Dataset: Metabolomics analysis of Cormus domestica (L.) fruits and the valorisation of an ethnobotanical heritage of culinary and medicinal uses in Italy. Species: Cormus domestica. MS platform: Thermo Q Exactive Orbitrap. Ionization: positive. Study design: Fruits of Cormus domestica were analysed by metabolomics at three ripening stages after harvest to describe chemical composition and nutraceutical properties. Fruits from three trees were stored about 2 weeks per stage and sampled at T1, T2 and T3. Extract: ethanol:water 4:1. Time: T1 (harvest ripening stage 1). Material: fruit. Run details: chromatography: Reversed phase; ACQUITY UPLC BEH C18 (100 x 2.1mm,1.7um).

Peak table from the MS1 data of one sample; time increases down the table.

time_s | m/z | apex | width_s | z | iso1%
786 | 207.0015 | 3.0e6 | 10 | - | -
786 | 168.9472 | 2.8e6 | 10 | - | -
786 | 288.9893 | 2.4e6 | 11 | - | -
786 | 149.0181 | 1.9e6 | 11 | - | -
786 | 122.0962 | 1.9e6 | 81 | - | -
786 | 162.0053 | 1.4e6 | 13 | - | -
786 | 339.8984 | 1.4e6 | 7 | - | -
786 | 190.9894 | 1.4e6 | 8 | - | -
786 | 110.9781 | 1.3e6 | 10 | - | -
786 | 190.9791 | 1.3e6 | 11 | - | -
786 | 152.0081 | 9.6e5 | 3 | - | -
786 | 153.9482 | 8.9e6 | 11 | - | -
786 | 238.8836 | 4.0e6 | 9 | - | -
786 | 174.9680 | 1.4e6 | 7 | - | -
786 | 424.8342 | 1.2e6 | 6 | - | -
786 | 290.9863 | 1.2e6 | 10 | - | -
786 | 143.9525 | 1.1e6 | 11 | - | -
786 | 130.9875 | 6.6e6 | 11 | - | -
786 | 121.9870 | 4.8e6 | 15 | - | -
786 | 296.8734 | 3.9e6 | 8 | - | -
786 | 294.8766 | 3.5e6 | 8 | - | -
786 | 240.8805 | 2.3e6 | 9 | - | -
786 | 259.0661 | 2.3e6 | 13 | - | -
786 | 334.8940 | 1.9e6 | 7 | - | -
786 | 107.9597 | 1.7e6 | 11 | - | -
786 | 118.9636 | 1.6e6 | 13 | - | -
786 | 167.9630 | 1.4e6 | 12 | - | -
786 | 426.8312 | 1.2e6 | 7 | - | -
786 | 428.8292 | 1.0e6 | 8 | - | -
786 | 188.9909 | 1.0e6 | 12 | - | -
787 | 100.9582 | 3.6e6 | 11 | - | -
787 | 298.8716 | 3.0e6 | 8 | - | -
787 | 177.9773 | 2.6e6 | 11 | - | -
787 | 184.9768 | 2.5e6 | 11 | - | -
787 | 314.8850 | 2.5e6 | 61 | - | -
787 | 337.8999 | 1.5e6 | 6 | - | -
787 | 110.9228 | 1.4e6 | 12 | - | -
787 | 174.9677 | 1.3e6 | 5 | - | -
787 | 179.9779 | 1.3e6 | 14 | - | -
787 | 170.9777 | 1.2e6 | 13 | - | -
787 | 907.7675 | 1.2e6 | 8 | - | -
787 | 109.9585 | 1.2e6 | 12 | - | -
787 | 178.9784 | 9.5e5 | 10 | - | -
787 | 96.9625 | 6.2e6 | 11 | - | -
787 | 143.9588 | 4.9e6 | 13 | - | -
787 | 159.9820 | 3.2e6 | 12 | - | -
787 | 131.9750 | 3.0e6 | 14 | - | -
787 | 204.9690 | 3.0e6 | 10 | - | -
787 | 184.9853 | 2.7e6 | 14 | - | -
787 | 638.5712 | 2.6e6 | 3 | 1 | 44
787 | 132.9826 | 2.3e6 | 16 | - | -
787 | 330.2494 | 1.8e6 | 2 | - | -
787 | 136.9539 | 1.8e6 | 11 | - | -
787 | 170.9441 | 1.6e6 | 10 | - | -
787 | 300.8690 | 1.5e6 | 7 | - | -
787 | 178.9103 | 1.5e6 | 13 | - | -
787 | 159.9900 | 1.2e6 | 11 | - | -
787 | 160.9597 | 5.7e6 | 11 | 1 | 16
787 | 659.5003 | 5.6e6 | 4 | 1 | 51
787 | 105.9628 | 2.8e6 | 12 | - | -
787 | 127.9639 | 1.8e6 | 14 | - | -
787 | 316.8837 | 1.6e6 | 60 | - | -
787 | 339.2889 | 1.6e6 | 7 | - | -
787 | 186.9941 | 1.5e6 | 11 | - | -
787 | 242.8795 | 1.4e6 | 9 | - | -
787 | 186.9811 | 1.0e6 | 14 | - | -
788 | 177.9804 | 7.8e6 | 15 | - | -
788 | 108.9259 | 2.4e6 | 11 | - | -
788 | 128.9886 | 2.4e6 | 11 | - | -
788 | 172.9865 | 2.0e6 | 8 | - | -
788 | 168.9800 | 7.6e6 | 14 | - | -
788 | 122.9746 | 5.9e6 | 16 | - | -
788 | 155.0291 | 5.1e6 | 9 | - | -
788 | 192.0081 | 3.6e6 | 11 | - | -
788 | 199.0108 | 2.3e6 | 15 | - | -
788 | 286.8824 | 2.1e6 | 10 | - | -
788 | 123.9825 | 1.8e6 | 14 | - | -
788 | 182.9817 | 1.6e6 | 10 | - | -
788 | 176.9803 | 1.5e6 | 11 | - | -
788 | 192.9794 | 1.4e6 | 18 | - | -
788 | 176.9788 | 1.3e6 | 10 | - | -
788 | 288.8790 | 1.2e6 | 9 | - | -
788 | 322.9044 | 1.1e6 | 9 | - | -
788 | 182.0412 | 1.1e6 | 9 | - | -
788 | 318.9086 | 2.6e6 | 9 | - | -
788 | 209.0003 | 2.1e6 | 9 | - | -
788 | 429.2397 | 1.6e6 | 9 | - | -
788 | 286.9587 | 1.1e6 | 12 | - | -
789 | 127.0343 | 4.0e6 | 10 | - | -
789 | 262.9159 | 1.8e6 | 12 | - | -
789 | 391.2838 | 5.0e6 | 13 | 1 | 29
789 | 116.1068 | 3.2e6 | 18 | - | -
789 | 647.4582 | 2.0e6 | 4 | 1 | 49
789 | 922.7329 | 1.5e6 | 6 | 1 | 59
789 | 409.2708 | 1.3e6 | 8 | - | -
789 | 219.0262 | 9.6e5 | 10 | - | -
789 | 149.0231 | 3.0e6 | 13 | - | -
789 | 152.0070 | 9.5e5 | 4 | - | -
790 | 102.0993 | 2.3e6 | 125 | - | -
790 | 905.7557 | 3.4e6 | 7 | - | -
